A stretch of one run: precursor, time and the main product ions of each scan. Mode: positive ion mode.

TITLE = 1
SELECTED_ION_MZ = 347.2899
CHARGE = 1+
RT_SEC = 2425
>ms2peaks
109.1374 [11%]
121.0387 [16%]
135.1046 [14%]
137.1342 [10%]
149.0502 [17%]
151.1644 [16%]
161.1274 [11%]
163.1636 [13%]
164.8615 [8%]
177.2073 [19%]
185.1645 [7%]
191.1155 [19%]
193.1142 [6%]
195.1632 [13%]
203.2395 [8%]
205.1806 [35%]
217.2742 [7%]
218.2659 [11%]
221.0482 [16%]
235.2216 [21%]
251.3074 [7%]
259.2407 [7%]
263.1473 [43%]
265.1913 [35%]
273.0917 [10%]
277.2294 [36%]
283.1432 [7%]
287.1117 [18%]
293.2511 [7%]
297.3505 [33%]
301.2198 [12%]
302.3208 [7%]
305.1879 [17%]
315.2739 [100%]
329.1697 [47%]
330.2906 [11%]
//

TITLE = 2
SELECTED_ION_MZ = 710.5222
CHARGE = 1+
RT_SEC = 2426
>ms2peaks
184.0359 [100%]
185.1368 [2%]
227.2194 [4%]
228.2605 [10%]
246.1120 [1%]
265.2336 [2%]
312.2770 [2%]
348.1864 [1%]
391.8536 [2%]
399.2211 [2%]
441.3288 [2%]
448.4373 [1%]
467.5450 [2%]
472.3694 [4%]
476.2784 [1%]
527.4954 [3%]
533.0805 [3%]
548.4496 [2%]
564.5738 [3%]
570.2835 [2%]
605.4813 [2%]
612.6407 [3%]
613.5931 [2%]
614.5970 [4%]
624.9716 [6%]
626.0024 [3%]
650.1534 [2%]
652.5269 [12%]
653.1437 [1%]
674.6801 [2%]
678.3901 [3%]
679.3379 [2%]
683.3507 [16%]
692.4585 [16%]
693.5436 [15%]
701.5122 [9%]
//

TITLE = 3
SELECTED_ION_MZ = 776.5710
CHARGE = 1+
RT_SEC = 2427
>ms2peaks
183.9960 [100%]
185.0771 [3%]
270.1931 [2%]
334.1988 [2%]
397.4282 [3%]
463.5179 [3%]
492.4177 [2%]
523.5990 [5%]
551.4250 [4%]
575.4662 [3%]
590.4582 [3%]
591.6666 [18%]
603.6066 [4%]
604.4067 [3%]
606.1855 [2%]
628.1163 [3%]
640.6303 [3%]
643.5918 [3%]
662.8762 [3%]
678.4979 [2%]
689.7413 [4%]
691.2737 [6%]
716.7555 [4%]
719.5570 [3%]
720.3003 [7%]
731.9623 [5%]
733.2028 [3%]
744.5985 [6%]
749.2406 [4%]
750.0085 [3%]
758.6527 [32%]
759.5139 [6%]
761.1981 [2%]
768.4590 [3%]
771.7181 [3%]
776.5667 [60%]
//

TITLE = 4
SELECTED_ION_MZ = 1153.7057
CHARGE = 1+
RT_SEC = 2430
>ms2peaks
347.2316 [9%]
508.9196 [16%]
565.2119 [22%]
732.3601 [29%]
778.7804 [14%]
823.7883 [18%]
824.6410 [57%]
849.7012 [15%]
871.2976 [15%]
909.7424 [45%]
944.0138 [17%]
1022.1532 [34%]
1066.7095 [16%]
1097.9460 [65%]
1123.3062 [47%]
1131.7095 [56%]
1134.7108 [32%]
1135.8129 [100%]
1137.2466 [62%]
1137.9330 [21%]
//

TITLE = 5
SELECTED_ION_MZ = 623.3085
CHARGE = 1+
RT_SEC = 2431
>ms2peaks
184.0293 [3%]
215.1205 [2%]
242.2874 [2%]
271.1672 [1%]
272.3239 [3%]
273.2674 [2%]
279.2909 [1%]
280.1221 [1%]
295.9565 [1%]
335.2097 [1%]
336.3063 [3%]
337.2662 [10%]
353.3648 [1%]
364.2466 [1%]
365.1169 [2%]
378.0758 [3%]
379.1056 [3%]
434.2187 [3%]
435.2806 [5%]
453.1971 [2%]
454.3526 [1%]
455.2056 [2%]
509.2561 [2%]
510.2865 [5%]
511.3012 [22%]
560.2988 [1%]
563.3907 [3%]
566.2869 [22%]
567.2825 [100%]
593.3708 [3%]
605.4587 [4%]
606.3071 [1%]
//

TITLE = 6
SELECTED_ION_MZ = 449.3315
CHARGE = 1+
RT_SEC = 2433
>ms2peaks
109.0738 [59%]
153.9581 [31%]
159.0717 [28%]
245.8193 [30%]
258.7221 [29%]
260.9890 [100%]
268.8911 [36%]
320.0876 [28%]
329.3564 [32%]
337.0183 [58%]
358.8884 [34%]
393.0825 [68%]
405.1734 [34%]
409.7807 [73%]
//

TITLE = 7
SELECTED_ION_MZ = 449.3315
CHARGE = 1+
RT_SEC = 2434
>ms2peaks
109.0819 [2%]
146.9852 [1%]
227.0474 [2%]
243.0091 [1%]
245.1598 [2%]
277.1836 [2%]
279.2749 [3%]
290.2146 [5%]
309.2991 [1%]
335.6915 [2%]
337.3503 [1%]
342.3414 [1%]
347.7936 [3%]
349.1973 [5%]
349.8066 [3%]
356.2670 [2%]
360.3565 [2%]
361.3996 [2%]
364.1110 [5%]
367.2705 [2%]
374.2852 [1%]
389.3731 [11%]
390.3329 [3%]
391.9431 [1%]
393.1257 [100%]
394.0301 [1%]
403.2025 [4%]
405.7594 [4%]
407.3544 [3%]
411.0640 [3%]
417.1960 [2%]
419.3700 [2%]
431.3577 [47%]
432.2160 [5%]
440.1958 [5%]
447.3249 [2%]
//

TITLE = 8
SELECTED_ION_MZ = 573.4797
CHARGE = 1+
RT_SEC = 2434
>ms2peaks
91.0531 [17%]
93.0687 [52%]
95.0843 [100%]
97.0998 [21%]
99.0790 [6%]
105.0688 [11%]
107.0841 [35%]
109.0633 [7%]
109.0997 [57%]
119.0836 [13%]
121.0995 [61%]
123.1153 [33%]
125.0949 [8%]
128.9512 [7%]
133.0994 [16%]
135.1148 [43%]
137.1303 [16%]
147.1149 [8%]
148.9211 [5%]
149.1302 [16%]
153.1246 [6%]
161.1303 [12%]
163.1457 [9%]
164.9206 [6%]
168.1081 [5%]
195.8437 [5%]
215.1707 [7%]
222.8108 [5%]
238.2890 [5%]
240.1747 [5%]
261.0757 [5%]
261.2188 [7%]
342.0312 [5%]
445.7215 [4%]
573.4749 [13%]
//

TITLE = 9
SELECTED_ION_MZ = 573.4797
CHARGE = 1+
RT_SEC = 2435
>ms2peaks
237.2031 [24%]
239.2276 [24%]
240.1011 [9%]
245.1492 [10%]
263.2368 [14%]
265.2453 [9%]
299.2007 [18%]
300.1788 [17%]
311.2989 [44%]
317.3083 [40%]
319.2651 [65%]
339.2363 [19%]
384.2885 [14%]
386.2682 [18%]
401.3047 [9%]
425.2751 [12%]
436.2765 [14%]
440.3501 [26%]
454.4734 [10%]
467.3894 [10%]
468.4614 [25%]
489.1115 [14%]
499.3834 [59%]
500.2532 [12%]
513.3504 [46%]
515.3726 [25%]
517.2903 [12%]
518.1774 [12%]
527.5773 [9%]
528.5006 [12%]
531.3718 [18%]
537.3325 [12%]
549.7496 [23%]
555.3425 [100%]
556.3387 [72%]
564.4218 [11%]
//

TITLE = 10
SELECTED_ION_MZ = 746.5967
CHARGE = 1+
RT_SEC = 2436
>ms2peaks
184.0315 [100%]
353.2976 [1%]
364.3143 [8%]
383.2845 [6%]
390.4125 [3%]
409.2013 [2%]
463.3283 [2%]
464.3391 [1%]
510.5340 [1%]
547.4414 [7%]
561.6173 [3%]
605.5682 [24%]
631.6929 [2%]
647.8120 [1%]
648.7295 [2%]
649.4727 [4%]
653.2716 [2%]
661.4131 [1%]
662.0331 [2%]
672.6143 [3%]
673.5328 [2%]
683.8392 [2%]
686.5211 [3%]
687.5587 [1%]
688.4583 [3%]
701.7941 [2%]
702.4175 [2%]
710.4225 [4%]
711.3484 [4%]
714.7660 [1%]
715.3722 [3%]
728.5414 [13%]
729.6104 [24%]
730.7908 [3%]
732.9617 [2%]
738.2947 [2%]
//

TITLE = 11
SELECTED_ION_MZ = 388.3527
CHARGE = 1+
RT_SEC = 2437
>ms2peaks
95.0843 [1%]
105.0685 [30%]
109.0999 [1%]
122.0947 [54%]
284.2909 [1%]
388.3518 [100%]
//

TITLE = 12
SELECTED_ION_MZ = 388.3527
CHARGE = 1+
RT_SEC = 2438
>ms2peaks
105.0491 [49%]
122.0788 [100%]
328.3597 [3%]
353.3315 [2%]
370.3415 [5%]
371.2392 [30%]
//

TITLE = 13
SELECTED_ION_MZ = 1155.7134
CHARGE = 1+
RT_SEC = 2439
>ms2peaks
455.0922 [4%]
535.7640 [8%]
759.6995 [7%]
853.4910 [6%]
870.6061 [7%]
874.4900 [5%]
899.2490 [8%]
906.1017 [2%]
944.9597 [12%]
989.9509 [7%]
1011.5406 [15%]
1071.0339 [15%]
1085.0377 [7%]
1095.6292 [4%]
1096.7046 [6%]
1099.4098 [100%]
1102.2646 [2%]
1106.7878 [11%]
1113.0604 [24%]
1121.2954 [9%]
1133.5380 [7%]
1138.0543 [10%]
//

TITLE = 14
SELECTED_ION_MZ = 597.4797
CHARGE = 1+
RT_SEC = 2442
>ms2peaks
157.0271 [2%]
173.1286 [2%]
199.0550 [2%]
215.0549 [2%]
218.2434 [1%]
219.1264 [3%]
221.1084 [2%]
239.2686 [2%]
267.2159 [2%]
269.2217 [4%]
273.2901 [2%]
285.2936 [3%]
311.2385 [40%]
312.3607 [2%]
313.2344 [100%]
314.2701 [2%]
337.3481 [2%]
341.2210 [3%]
343.4222 [1%]
347.8356 [2%]
361.3393 [3%]
417.3429 [2%]
503.3663 [3%]
506.3540 [2%]
509.9105 [2%]
512.8074 [1%]
537.1469 [7%]
539.1409 [7%]
541.2797 [3%]
544.3176 [2%]
567.1564 [2%]
570.5647 [1%]
575.3549 [2%]
579.4615 [11%]
580.2145 [3%]
588.1618 [5%]
//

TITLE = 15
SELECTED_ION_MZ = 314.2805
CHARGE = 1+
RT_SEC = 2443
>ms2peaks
114.0816 [10%]
124.0817 [7%]
182.2277 [7%]
183.1831 [6%]
185.0148 [10%]
198.1712 [6%]
200.0244 [3%]
205.1919 [9%]
206.1310 [28%]
212.0669 [14%]
215.1828 [8%]
216.2679 [20%]
217.2484 [4%]
228.9344 [15%]
231.0691 [9%]
237.1502 [5%]
239.2957 [21%]
251.0272 [7%]
254.3046 [60%]
255.1621 [21%]
255.8290 [5%]
256.9775 [6%]
258.1932 [5%]
264.2115 [6%]
267.2288 [9%]
268.1753 [5%]
269.1992 [7%]
273.2713 [5%]
273.8848 [3%]
279.1814 [9%]
282.2850 [7%]
286.2257 [22%]
296.2374 [100%]
297.2140 [37%]
//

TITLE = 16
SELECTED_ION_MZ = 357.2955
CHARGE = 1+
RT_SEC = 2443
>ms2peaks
95.0842 [3%]
115.0373 [54%]
115.0728 [3%]
117.9035 [3%]
128.9512 [4%]
129.1414 [2%]
150.8149 [2%]
178.1238 [3%]
184.8456 [3%]
227.9218 [13%]
244.8190 [3%]
267.9635 [35%]
279.9512 [3%]
286.7881 [2%]
287.0011 [4%]
296.2912 [3%]
316.8532 [100%]
317.8600 [3%]
326.8481 [19%]
339.2607 [3%]
//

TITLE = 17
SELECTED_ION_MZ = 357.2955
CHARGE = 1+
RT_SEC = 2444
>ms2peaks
70.9598 [2%]
87.0404 [2%]
113.1364 [10%]
115.0413 [36%]
132.9755 [14%]
189.0516 [1%]
205.1737 [2%]
225.2085 [2%]
227.1567 [19%]
228.1068 [2%]
242.0367 [2%]
245.0924 [100%]
247.1999 [2%]
253.1310 [2%]
254.2868 [1%]
265.2788 [8%]
267.9665 [3%]
272.7705 [2%]
277.2546 [1%]
283.2938 [4%]
293.2621 [1%]
296.9820 [7%]
301.2698 [2%]
312.9932 [2%]
314.1709 [1%]
315.2110 [3%]
315.9188 [1%]
330.3550 [1%]
339.1816 [19%]
340.2293 [9%]
341.3748 [2%]
348.8796 [7%]
//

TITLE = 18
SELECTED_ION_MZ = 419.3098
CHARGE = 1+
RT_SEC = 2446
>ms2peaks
85.0984 [7%]
113.1321 [1%]
127.0777 [37%]
141.0768 [2%]
148.9233 [15%]
261.1874 [4%]
275.0600 [100%]
289.1528 [4%]
293.1281 [30%]
401.2338 [4%]
//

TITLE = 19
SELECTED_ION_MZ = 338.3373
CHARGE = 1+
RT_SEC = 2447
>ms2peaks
127.9066 [3%]
135.0407 [2%]
142.1270 [2%]
149.1201 [2%]
163.1117 [2%]
165.1606 [1%]
184.0471 [3%]
198.2172 [2%]
205.2550 [1%]
209.0880 [2%]
212.2356 [4%]
226.2025 [5%]
233.2328 [2%]
247.2928 [3%]
254.2053 [4%]
268.2884 [5%]
278.1367 [2%]
279.8739 [1%]
282.3516 [4%]
296.2881 [4%]
303.2908 [44%]
320.2434 [7%]
321.2838 [100%]
//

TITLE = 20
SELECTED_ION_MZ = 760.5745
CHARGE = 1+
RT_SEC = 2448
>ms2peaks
183.9597 [100%]
281.0669 [3%]
282.0554 [2%]
283.1013 [4%]
341.0541 [2%]
343.0343 [1%]
422.2380 [1%]
429.0914 [2%]
431.1567 [3%]
432.1412 [1%]
478.3582 [2%]
494.3551 [2%]
496.4213 [4%]
504.3557 [3%]
505.1848 [8%]
522.4047 [35%]
547.4092 [4%]
561.3864 [1%]
575.6423 [8%]
601.6500 [1%]
606.7150 [4%]
613.4570 [1%]
619.5933 [6%]
663.7422 [2%]
675.3827 [2%]
691.3571 [1%]
700.5256 [1%]
701.5724 [3%]
702.4521 [3%]
704.3580 [2%]
705.3940 [2%]
725.4891 [2%]
729.4912 [2%]
732.6759 [1%]
742.5535 [28%]
743.5730 [8%]
//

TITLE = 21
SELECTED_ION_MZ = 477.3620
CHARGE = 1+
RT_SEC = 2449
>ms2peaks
105.0702 [5%]
109.1129 [8%]
125.0827 [4%]
144.9189 [5%]
209.0013 [4%]
210.1210 [6%]
215.1758 [8%]
328.2632 [4%]
333.3114 [4%]
337.0201 [16%]
343.1747 [11%]
350.1930 [9%]
358.2075 [7%]
375.3369 [6%]
379.1904 [6%]
398.1924 [8%]
400.3688 [8%]
403.4424 [10%]
409.8727 [12%]
413.3154 [12%]
416.0821 [10%]
417.1467 [53%]
419.1651 [25%]
432.1851 [7%]
433.2026 [5%]
435.1886 [10%]
436.3598 [4%]
441.3899 [29%]
445.2334 [12%]
446.2696 [5%]
450.1328 [9%]
454.9461 [6%]
459.4656 [79%]
460.3144 [100%]
461.2825 [13%]
468.9078 [16%]
//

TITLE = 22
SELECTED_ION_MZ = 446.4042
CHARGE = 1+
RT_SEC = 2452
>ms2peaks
122.1381 [15%]
136.0052 [8%]
165.0716 [10%]
180.2072 [9%]
200.2190 [7%]
207.0682 [7%]
215.0931 [7%]
219.0157 [6%]
269.0624 [6%]
272.2378 [10%]
285.1271 [11%]
297.1170 [11%]
299.3047 [28%]
309.9319 [8%]
318.0323 [7%]
320.3894 [6%]
326.3597 [12%]
342.3494 [15%]
347.9784 [24%]
349.3003 [9%]
361.2044 [10%]
364.3086 [11%]
366.8077 [6%]
372.1573 [9%]
376.3494 [13%]
386.4330 [36%]
390.3516 [24%]
391.2426 [12%]
401.2769 [16%]
410.3109 [20%]
411.2969 [35%]
426.9686 [18%]
428.4760 [100%]
429.3858 [95%]
430.2582 [31%]
437.3817 [11%]
//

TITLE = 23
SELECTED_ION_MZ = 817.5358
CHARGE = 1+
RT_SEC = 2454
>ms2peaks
184.1155 [6%]
195.0423 [5%]
231.0316 [4%]
381.1860 [4%]
407.1563 [5%]
431.2085 [9%]
433.4080 [26%]
457.3021 [9%]
459.2588 [42%]
460.1974 [5%]
461.2971 [22%]
464.3278 [6%]
479.2792 [24%]
481.4070 [15%]
489.3811 [5%]
505.2933 [100%]
507.2807 [24%]
566.3535 [4%]
567.2775 [4%]
619.4801 [7%]
632.2922 [7%]
667.6373 [5%]
688.4717 [22%]
690.4396 [4%]
697.1791 [6%]
732.7800 [4%]
734.4500 [4%]
744.1346 [5%]
757.7294 [11%]
758.5098 [18%]
759.5139 [5%]
775.7261 [6%]
793.1138 [4%]
799.6495 [23%]
800.3217 [5%]
817.5441 [81%]
//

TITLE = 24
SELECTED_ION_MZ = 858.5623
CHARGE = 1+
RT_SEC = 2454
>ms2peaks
179.1058 [10%]
184.1025 [71%]
306.1059 [8%]
429.0478 [9%]
442.4712 [9%]
501.2790 [11%]
502.1093 [7%]
505.2523 [14%]
547.1358 [9%]
548.5197 [15%]
576.6245 [9%]
598.6621 [16%]
617.7053 [12%]
619.4298 [10%]
640.4175 [11%]
658.7964 [16%]
672.6628 [10%]
673.8292 [27%]
677.3827 [9%]
687.0475 [7%]
698.7245 [12%]
704.7806 [18%]
729.6387 [13%]
767.4661 [14%]
771.7015 [100%]
773.8469 [14%]
782.6783 [10%]
784.8835 [35%]
798.7661 [19%]
799.6965 [25%]
822.4741 [9%]
826.7860 [20%]
828.9344 [25%]
840.6792 [25%]
841.6100 [63%]
845.2170 [12%]
//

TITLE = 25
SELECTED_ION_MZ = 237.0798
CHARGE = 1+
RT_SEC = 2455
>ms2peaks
116.9664 [100%]
118.9820 [1%]
134.9767 [11%]
152.9869 [3%]
195.0331 [79%]
237.0800 [3%]
//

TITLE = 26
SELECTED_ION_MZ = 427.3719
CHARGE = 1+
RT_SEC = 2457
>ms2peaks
95.0842 [4%]
101.0583 [70%]
108.8977 [2%]
111.0424 [100%]
112.1045 [3%]
122.9280 [2%]
123.0375 [2%]
129.0527 [49%]
147.0645 [4%]
164.9186 [3%]
165.0889 [6%]
188.0248 [3%]
210.9864 [4%]
228.9977 [5%]
232.0707 [3%]
239.0759 [3%]
244.0283 [2%]
247.0625 [3%]
263.0521 [3%]
265.0734 [3%]
281.0639 [3%]
324.3224 [3%]
380.3781 [3%]
//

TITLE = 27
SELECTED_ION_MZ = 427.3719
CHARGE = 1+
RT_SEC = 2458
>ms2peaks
110.9784 [4%]
129.0232 [12%]
141.1478 [2%]
147.0043 [1%]
239.1921 [2%]
269.1696 [100%]
287.1490 [24%]
297.2263 [1%]
367.1096 [2%]
369.2420 [1%]
409.3200 [17%]
410.3433 [3%]
//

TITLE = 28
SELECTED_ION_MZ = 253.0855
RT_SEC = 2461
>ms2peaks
95.0844 [6%]
98.9827 [5%]
108.9249 [45%]
109.1000 [6%]
116.9662 [32%]
123.1155 [6%]
126.9351 [13%]
132.9609 [16%]
133.0986 [3%]
135.1140 [3%]
149.1308 [3%]
150.9534 [16%]
157.1995 [3%]
168.9812 [100%]
171.1137 [3%]
180.1939 [3%]
192.9995 [15%]
193.1298 [4%]
195.0327 [39%]
195.0968 [3%]
196.1672 [5%]
211.0272 [17%]
213.8456 [3%]
217.1920 [3%]
229.9197 [35%]
235.1621 [5%]
235.2000 [7%]
239.9154 [10%]
//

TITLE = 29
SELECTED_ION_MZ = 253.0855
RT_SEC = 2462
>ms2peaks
59.0749 [27%]
97.1237 [3%]
109.1055 [3%]
123.0338 [2%]
126.9714 [2%]
127.9673 [1%]
129.1443 [2%]
135.1170 [1%]
139.1172 [2%]
141.1322 [2%]
145.1064 [1%]
147.1390 [2%]
151.0901 [3%]
153.1602 [1%]
155.1100 [1%]
163.1859 [2%]
169.0942 [7%]
173.1080 [1%]
175.0081 [3%]
177.1636 [5%]
179.1854 [5%]
181.1821 [4%]
189.1170 [2%]
192.9592 [35%]
194.9929 [100%]
196.1808 [5%]
197.1910 [3%]
207.1497 [7%]
210.9696 [67%]
217.2121 [19%]
218.2045 [1%]
220.9939 [1%]
225.1354 [2%]
234.2713 [1%]
235.1096 [73%]
236.2503 [7%]
//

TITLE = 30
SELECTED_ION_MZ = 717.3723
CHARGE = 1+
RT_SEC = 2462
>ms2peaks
161.0936 [4%]
163.1092 [14%]
175.0715 [1%]
177.0880 [8%]
179.1037 [7%]
184.0703 [16%]
217.1551 [27%]
219.1708 [100%]
220.0928 [4%]
263.0990 [3%]
306.1038 [2%]
482.1852 [7%]
//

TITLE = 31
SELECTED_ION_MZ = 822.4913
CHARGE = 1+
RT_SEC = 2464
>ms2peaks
138.8996 [1%]
146.9809 [1%]
184.0704 [15%]
196.2430 [1%]
219.1707 [10%]
307.3779 [1%]
336.0011 [1%]
339.8401 [1%]
343.1586 [1%]
379.0990 [1%]
386.1626 [47%]
469.4678 [1%]
536.6102 [1%]
558.3068 [1%]
604.3260 [45%]
639.4877 [6%]
763.4639 [1%]
822.4893 [100%]
//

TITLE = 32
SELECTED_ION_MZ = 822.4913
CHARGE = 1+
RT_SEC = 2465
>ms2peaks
184.2173 [1%]
309.2522 [1%]
330.2748 [2%]
370.3889 [2%]
386.1656 [34%]
387.2002 [2%]
398.1602 [1%]
442.3552 [1%]
604.3661 [100%]
605.3147 [4%]
681.6235 [1%]
682.5258 [1%]
690.5974 [1%]
733.3899 [1%]
735.5558 [3%]
737.5704 [1%]
739.9739 [1%]
762.5652 [3%]
763.6079 [18%]
778.5514 [3%]
780.2650 [2%]
786.7775 [1%]
795.3109 [1%]
804.7062 [5%]
//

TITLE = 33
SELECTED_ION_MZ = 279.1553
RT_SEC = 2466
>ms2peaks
109.0723 [4%]
123.1036 [1%]
149.0553 [21%]
167.1446 [16%]
181.1277 [5%]
189.2161 [3%]
205.1023 [100%]
208.2315 [4%]
209.1338 [1%]
219.1011 [3%]
221.1776 [3%]
223.1955 [3%]
235.1955 [2%]
236.2995 [3%]
237.1451 [7%]
243.1031 [2%]
247.1908 [1%]
249.0139 [1%]
251.2953 [10%]
252.8863 [2%]
261.2053 [28%]
262.2316 [2%]
//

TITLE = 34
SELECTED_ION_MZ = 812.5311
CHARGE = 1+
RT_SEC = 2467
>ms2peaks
184.0246 [12%]
207.9262 [83%]
426.2550 [4%]
454.3563 [11%]
476.1787 [5%]
500.2273 [4%]
526.8543 [5%]
528.2505 [9%]
559.3592 [8%]
581.2764 [4%]
594.2577 [9%]
605.6620 [73%]
606.7864 [6%]
619.4296 [8%]
627.6674 [48%]
671.8700 [4%]
672.6741 [6%]
681.5514 [5%]
711.2695 [11%]
714.5565 [47%]
720.7025 [4%]
725.5991 [100%]
727.2441 [11%]
730.8922 [5%]
736.7026 [5%]
741.3636 [5%]
752.5189 [18%]
753.5781 [28%]
756.3799 [23%]
762.4712 [6%]
768.3744 [9%]
769.8556 [6%]
785.3103 [5%]
791.0217 [6%]
794.6068 [23%]
795.5692 [17%]
//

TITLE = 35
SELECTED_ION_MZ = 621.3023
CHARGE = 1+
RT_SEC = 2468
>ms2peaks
117.0082 [1%]
121.0997 [1%]
147.1148 [3%]
159.0781 [4%]
175.0118 [1%]
189.1603 [1%]
193.0382 [3%]
197.1297 [1%]
205.0383 [1%]
213.1603 [4%]
215.1396 [10%]
223.0482 [14%]
231.0748 [1%]
231.1721 [1%]
239.0433 [1%]
241.0587 [1%]
241.1914 [2%]
243.1709 [3%]
244.9943 [2%]
271.2015 [20%]
279.1103 [19%]
281.1262 [1%]
295.1057 [2%]
297.1202 [2%]
321.0245 [2%]
335.1721 [12%]
351.1623 [1%]
377.0861 [4%]
397.0536 [2%]
433.1474 [24%]
453.1164 [14%]
509.1771 [32%]
535.2257 [1%]
565.2401 [5%]
621.3005 [100%]
//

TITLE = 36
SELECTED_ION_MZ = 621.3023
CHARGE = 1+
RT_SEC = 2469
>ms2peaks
215.1425 [4%]
241.1736 [8%]
243.1988 [2%]
271.1916 [12%]
279.0817 [5%]
335.1552 [18%]
377.1831 [2%]
433.1642 [12%]
453.1217 [4%]
509.2487 [38%]
565.2647 [100%]
566.2861 [1%]
//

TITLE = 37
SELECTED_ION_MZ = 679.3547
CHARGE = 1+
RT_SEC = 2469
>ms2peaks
110.0946 [6%]
115.0615 [5%]
184.0702 [100%]
185.0743 [29%]
186.0749 [16%]
233.8393 [5%]
294.7314 [6%]
301.9125 [6%]
436.8831 [5%]
522.2182 [5%]
631.1000 [4%]
//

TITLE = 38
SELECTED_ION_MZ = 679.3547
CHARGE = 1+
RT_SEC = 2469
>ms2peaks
183.9754 [61%]
185.1709 [26%]
186.1370 [15%]
353.1759 [6%]
355.2643 [6%]
366.9791 [5%]
441.3090 [4%]
457.1616 [6%]
467.4717 [7%]
484.3554 [6%]
495.7014 [5%]
507.3341 [4%]
512.3199 [4%]
524.4196 [4%]
535.5455 [4%]
538.7097 [4%]
549.5605 [9%]
552.3472 [4%]
559.9576 [4%]
561.6832 [7%]
593.9861 [5%]
601.5637 [5%]
603.4057 [5%]
604.8017 [4%]
617.4609 [8%]
619.6005 [15%]
621.4997 [6%]
623.3318 [13%]
635.6533 [17%]
637.3290 [5%]
643.6031 [4%]
648.6962 [5%]
660.8527 [15%]
661.5574 [66%]
662.5316 [100%]
670.8910 [13%]
//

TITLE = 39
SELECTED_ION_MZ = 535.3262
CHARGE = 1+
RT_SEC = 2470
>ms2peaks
367.1407 [12%]
423.2023 [100%]
479.2634 [25%]
535.3230 [2%]
//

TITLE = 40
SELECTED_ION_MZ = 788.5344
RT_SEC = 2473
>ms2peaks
184.0785 [100%]
184.8514 [7%]
353.2941 [12%]
357.4382 [16%]
404.3674 [8%]
412.3076 [7%]
425.0065 [8%]
427.2919 [13%]
505.2277 [11%]
510.4640 [6%]
520.4527 [12%]
532.1608 [8%]
603.6696 [87%]
619.5526 [8%]
646.2371 [14%]
647.7111 [32%]
665.5872 [7%]
690.7910 [7%]
703.3507 [33%]
706.7670 [11%]
716.4844 [9%]
725.4880 [6%]
726.5327 [25%]
727.6760 [9%]
729.5002 [19%]
730.6400 [8%]
732.4825 [7%]
735.6295 [10%]
745.5272 [12%]
752.4700 [6%]
753.5232 [8%]
770.5306 [53%]
771.5251 [15%]
772.4812 [17%]
776.4906 [10%]
779.7389 [14%]
//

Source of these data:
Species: Homo sapiens
Acquired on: LTQ Orbitrap Velos
Preparation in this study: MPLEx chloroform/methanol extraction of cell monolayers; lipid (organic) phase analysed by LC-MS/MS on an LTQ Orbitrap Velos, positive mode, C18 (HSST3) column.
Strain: Calu-3
Method: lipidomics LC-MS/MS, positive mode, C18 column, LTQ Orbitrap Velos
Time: 12 h
Treatment: mock infection
Extract: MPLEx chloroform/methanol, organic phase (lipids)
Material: cultured lung cells, lipid extract
Title: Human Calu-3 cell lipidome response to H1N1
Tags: omics, lipidomics, H7N9
Repository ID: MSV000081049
